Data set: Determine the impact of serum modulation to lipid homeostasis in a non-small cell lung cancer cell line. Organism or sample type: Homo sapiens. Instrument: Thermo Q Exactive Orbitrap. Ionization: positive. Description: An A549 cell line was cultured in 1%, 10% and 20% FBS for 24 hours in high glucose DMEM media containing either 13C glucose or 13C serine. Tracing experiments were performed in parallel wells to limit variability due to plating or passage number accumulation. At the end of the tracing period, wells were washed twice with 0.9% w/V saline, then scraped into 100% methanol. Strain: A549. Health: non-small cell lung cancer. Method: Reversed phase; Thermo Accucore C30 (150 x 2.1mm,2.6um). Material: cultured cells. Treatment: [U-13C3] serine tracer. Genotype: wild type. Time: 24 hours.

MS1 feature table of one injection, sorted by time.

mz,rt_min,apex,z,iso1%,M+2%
607.390,18.52,2.6e5,-,-,-
512.416,18.52,1.6e5,-,-,-
806.566,18.52,1.5e5,-,-,-
201.607,18.52,1.0e5,-,-,-
818.426,18.53,2.8e5,-,-,-
776.230,18.53,2.1e5,-,-,-
759.073,18.53,2.0e5,-,-,-
813.608,18.54,3.2e5,-,-,-
783.635,18.54,2.2e5,-,-,-
626.659,18.54,1.3e5,-,-,-
492.440,18.55,5.7e5,1,40,-
694.528,18.55,5.7e5,1,40,-
883.609,18.55,4.1e5,-,-,-
508.018,18.55,2.2e5,-,-,-
814.571,18.55,2.1e5,-,-,-
922.287,18.55,2.0e5,-,-,-
809.082,18.55,1.7e5,-,-,-
556.295,18.55,1.3e5,-,-,-
916.376,18.55,1.2e5,-,-,-
369.427,18.55,8.9e4,-,-,-
876.567,18.56,3.5e5,-,-,-
826.619,18.56,2.6e5,-,-,-
1189.877,18.56,2.5e5,-,-,-
765.601,18.56,2.1e5,-,-,-
399.249,18.56,1.8e5,-,-,-
310.143,18.56,1.3e5,-,-,-
396.295,18.57,3.6e5,-,-,-
858.598,18.57,2.7e5,-,-,-
1097.633,18.57,2.4e5,1,54,-
367.268,18.57,1.6e5,-,-,-
564.534,18.57,1.4e5,-,-,-
373.097,18.57,1.3e5,-,-,-
509.474,18.57,1.1e5,-,-,-
290.159,18.57,9.0e4,-,-,-
624.235,18.58,5.1e5,1,46,-
411.361,18.58,2.0e5,-,-,-
454.336,18.58,2.0e5,-,-,-
551.502,18.58,1.6e5,-,-,-
470.259,18.58,1.4e5,-,-,-
355.367,18.58,1.2e5,-,-,-
318.190,18.58,8.9e4,-,-,-
1144.349,18.59,2.0e5,-,-,-
728.602,18.59,1.6e5,-,-,-
604.347,18.59,1.5e5,-,-,-
817.567,18.59,1.3e5,-,-,-
419.315,18.59,1.3e5,-,-,-
694.563,18.59,1.3e5,-,-,-
343.105,18.59,1.1e5,-,-,-
802.570,18.60,2.9e5,1,50,-
501.383,18.60,1.9e5,-,-,-
552.273,18.60,1.8e5,-,-,-
477.477,18.60,1.6e5,-,-,-
906.670,18.60,1.5e5,-,-,-
380.241,18.60,1.4e5,-,-,-
668.616,18.60,9.7e4,-,-,-
884.610,18.61,2.3e5,-,-,-
758.627,18.61,1.7e5,-,-,-
620.564,18.61,1.7e5,-,-,-
780.553,18.61,1.5e5,-,-,-
777.233,18.61,1.5e5,-,-,-
794.625,18.61,1.4e5,-,-,-
810.092,18.61,1.4e5,-,-,-
877.573,18.61,9.9e4,-,-,-
748.527,18.62,4.0e5,-,-,-
751.602,18.62,2.4e5,-,-,-
781.591,18.63,2.6e5,-,-,-
807.572,18.63,2.1e5,-,-,-
804.489,18.63,1.3e5,-,-,-
313.273,18.63,1.0e5,-,-,-
861.668,18.64,3.7e5,1,52,49
757.621,18.64,3.5e5,-,-,-
609.523,18.64,3.0e5,1,51,-
585.523,18.64,2.4e5,-,-,-
249.133,18.64,1.3e5,-,-,-
749.528,18.65,2.6e5,-,-,-
384.295,18.65,2.4e5,-,-,-
468.389,18.65,1.8e5,-,-,-
859.601,18.65,1.6e5,-,-,-
910.629,18.65,1.5e5,-,-,-
846.635,18.66,3.2e5,1,56,-
788.515,18.66,2.6e5,1,44,-
865.636,18.66,1.5e5,-,-,-
600.467,18.66,1.3e5,-,-,-
710.513,18.66,1.1e5,-,-,-
819.375,18.67,4.7e5,1,32,-
707.542,18.67,3.5e5,-,-,-
796.298,18.67,2.7e5,-,-,-
704.577,18.67,1.8e5,-,-,-
470.259,18.67,1.7e5,-,-,-
819.608,18.67,1.3e5,-,-,-
807.607,18.67,1.3e5,-,-,-
738.582,18.67,1.0e5,-,-,-
666.637,18.68,3.1e5,1,62,-
338.217,18.68,2.7e5,-,-,-
1146.325,18.68,1.8e5,1,91,-
559.424,18.69,2.3e5,-,-,-
816.550,18.69,2.1e5,-,-,-
807.510,18.69,1.4e5,-,-,-
956.846,18.69,1.2e5,-,-,-
538.144,18.69,1.2e5,-,-,-
972.249,18.69,9.9e4,-,-,-
556.296,18.69,9.4e4,-,-,-
808.513,18.70,1.8e5,-,-,-
275.257,18.70,1.2e5,-,-,-
687.560,18.70,9.3e4,-,-,-
744.206,18.71,3.4e5,1,76,-
791.589,18.71,2.0e5,-,-,-
710.664,18.71,1.6e5,-,-,-
651.144,18.71,1.3e5,-,-,-
341.304,18.71,1.3e5,-,-,-
844.225,18.71,1.3e5,-,-,-
572.488,18.71,1.0e5,-,-,-
512.379,18.71,9.9e4,-,-,-
907.671,18.71,9.6e4,-,-,-
472.435,18.71,9.4e4,-,-,-
908.620,18.71,1.9e5,-,-,-
765.562,18.71,1.8e5,-,-,-
851.250,18.71,1.2e5,-,-,-
605.550,18.72,6.3e5,1,53,-
806.508,18.72,2.3e5,-,-,-
660.541,18.72,1.7e5,-,-,-
597.525,18.72,8.7e4,-,-,-
541.538,18.73,6.3e5,-,-,-
812.517,18.73,4.5e5,1,56,70
906.671,18.73,1.4e5,-,-,-
570.508,18.73,1.3e5,-,-,-
521.503,18.74,5.1e5,1,48,-
1040.335,18.74,3.7e5,1,86,67
712.607,18.74,1.9e5,-,-,-
564.524,18.74,1.8e5,-,-,-
690.544,18.74,1.8e5,-,-,-
299.200,18.74,9.5e4,-,-,-
1100.273,18.74,9.5e4,-,-,-
851.629,18.75,4.7e5,-,-,-
764.558,18.75,3.0e5,-,-,-
746.203,18.75,1.8e5,-,-,-
925.270,18.75,9.0e4,-,-,-
909.625,18.75,8.6e4,-,-,-
828.641,18.76,3.6e5,-,-,-
766.647,18.76,9.4e4,-,-,-
815.551,18.77,2.9e5,-,-,-
642.565,18.77,1.1e5,-,-,-
852.631,18.78,2.2e5,-,-,-
708.545,18.78,1.1e5,-,-,-
765.643,18.79,4.4e5,-,-,-
808.619,18.79,1.6e5,-,-,-
755.606,18.79,1.2e5,-,-,-
851.557,18.79,9.8e4,-,-,-
817.590,18.79,8.3e4,-,-,-
425.310,18.79,8.3e4,-,-,-
332.320,18.80,5.0e5,-,-,-
596.469,18.80,2.6e5,1,41,-
788.515,18.80,1.6e5,-,-,-
394.197,18.80,1.1e5,-,-,-
821.586,18.80,8.7e4,-,-,-
596.524,18.80,8.6e4,-,-,-
603.571,18.81,2.4e5,-,-,-
559.517,18.81,2.3e5,1,39,-
282.279,18.81,1.5e5,-,-,-
574.533,18.81,1.4e5,-,-,-
419.315,18.81,1.1e5,-,-,-
598.486,18.81,1.1e5,-,-,-
784.613,18.81,9.8e4,-,-,-
288.257,18.82,2.8e5,-,-,-
1056.274,18.82,2.4e5,-,-,-
360.323,18.82,1.2e5,-,-,-
714.587,18.82,1.2e5,-,-,-
866.540,18.82,1.2e5,-,-,-
535.545,18.82,9.8e4,-,-,-
588.353,18.82,9.6e4,-,-,-
227.022,18.82,8.0e4,-,-,-
582.592,18.83,2.9e5,1,39,-
867.544,18.83,1.7e5,-,-,-
840.525,18.83,1.5e5,-,-,-
509.475,18.83,1.1e5,-,-,-
664.528,18.83,9.8e4,-,-,-
708.511,18.84,5.5e5,-,-,-
809.652,18.84,5.2e5,1,58,40
1057.275,18.84,2.7e5,1,80,50
686.555,18.84,1.8e5,-,-,-
840.588,18.84,1.2e5,-,-,-
369.428,18.85,1.0e5,-,-,-
235.118,18.85,7.8e4,-,-,-
611.538,18.86,1.2e5,-,-,-
696.686,18.87,1.0e5,-,-,-
450.233,18.87,8.7e4,-,-,-
556.441,18.88,1.1e5,-,-,-
770.508,18.89,2.0e5,1,39,-
318.191,18.89,1.1e5,-,-,-
563.552,18.89,9.7e4,-,-,-
269.153,18.89,9.7e4,-,-,-
884.614,18.89,9.6e4,-,-,-
686.571,18.89,8.8e4,-,-,-
553.368,18.90,3.0e5,-,-,-
709.513,18.90,2.6e5,-,-,-
585.523,18.90,2.3e5,1,32,-
341.100,18.90,1.2e5,-,-,-
876.648,18.90,9.0e4,-,-,-
380.241,18.90,8.6e4,-,-,-
716.436,18.90,8.5e4,-,-,-
